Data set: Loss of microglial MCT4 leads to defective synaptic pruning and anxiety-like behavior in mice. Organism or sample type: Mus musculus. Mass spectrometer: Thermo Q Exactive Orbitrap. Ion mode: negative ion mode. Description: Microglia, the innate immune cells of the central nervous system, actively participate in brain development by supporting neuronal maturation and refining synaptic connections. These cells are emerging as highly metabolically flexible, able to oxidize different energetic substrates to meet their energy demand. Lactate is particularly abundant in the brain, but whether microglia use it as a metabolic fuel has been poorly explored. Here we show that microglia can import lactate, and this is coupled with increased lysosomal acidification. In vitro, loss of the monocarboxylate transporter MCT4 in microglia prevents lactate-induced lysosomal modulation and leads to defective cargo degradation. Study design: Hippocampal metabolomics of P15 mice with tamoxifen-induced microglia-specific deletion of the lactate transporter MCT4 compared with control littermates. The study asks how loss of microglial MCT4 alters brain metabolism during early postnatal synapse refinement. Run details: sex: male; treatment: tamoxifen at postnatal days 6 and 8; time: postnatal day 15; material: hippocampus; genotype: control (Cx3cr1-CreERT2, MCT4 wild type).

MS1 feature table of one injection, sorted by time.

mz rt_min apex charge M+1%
374.968 0.78 6.2e4 - -
360.932 0.78 5.3e4 - -
373.010 0.78 4.3e4 - -
428.919 0.78 2.8e4 - -
442.935 0.78 2.7e4 - -
512.880 0.78 2.5e4 - -
442.992 0.78 2.5e4 - -
608.899 0.78 2.4e4 - -
510.922 0.78 2.2e4 - -
456.972 0.78 2.1e4 - -
360.953 0.78 2.0e4 - -
594.883 0.78 1.7e4 - -
298.931 0.78 1.5e4 - -
692.860 0.78 1.5e4 - -
362.948 0.78 9.3e4 - -
227.101 0.78 7.2e4 - -
444.950 0.78 5.0e4 - -
540.911 0.78 2.9e4 - -
542.928 0.78 2.1e4 - -
524.938 0.78 1.8e4 - -
552.990 0.78 1.6e4 - -
198.981 0.78 1.3e4 - -
690.902 0.78 1.1e4 - -
540.969 0.78 1.0e4 - -
474.940 0.79 6.8e4 - -
458.966 0.79 5.7e4 - -
387.026 0.79 5.2e4 - -
470.987 0.79 4.9e4 - -
472.945 0.79 4.2e4 - -
624.873 0.79 3.5e4 - -
526.897 0.79 3.1e4 - -
458.909 0.79 3.1e4 - -
307.985 0.79 2.7e4 - -
706.875 0.79 2.6e4 - -
556.943 0.79 2.5e4 - -
171.026 0.79 2.4e4 - -
127.995 0.79 2.4e4 - -
622.915 0.79 2.3e4 - -
554.949 0.79 2.3e4 - -
82.002 0.79 1.5e4 - -
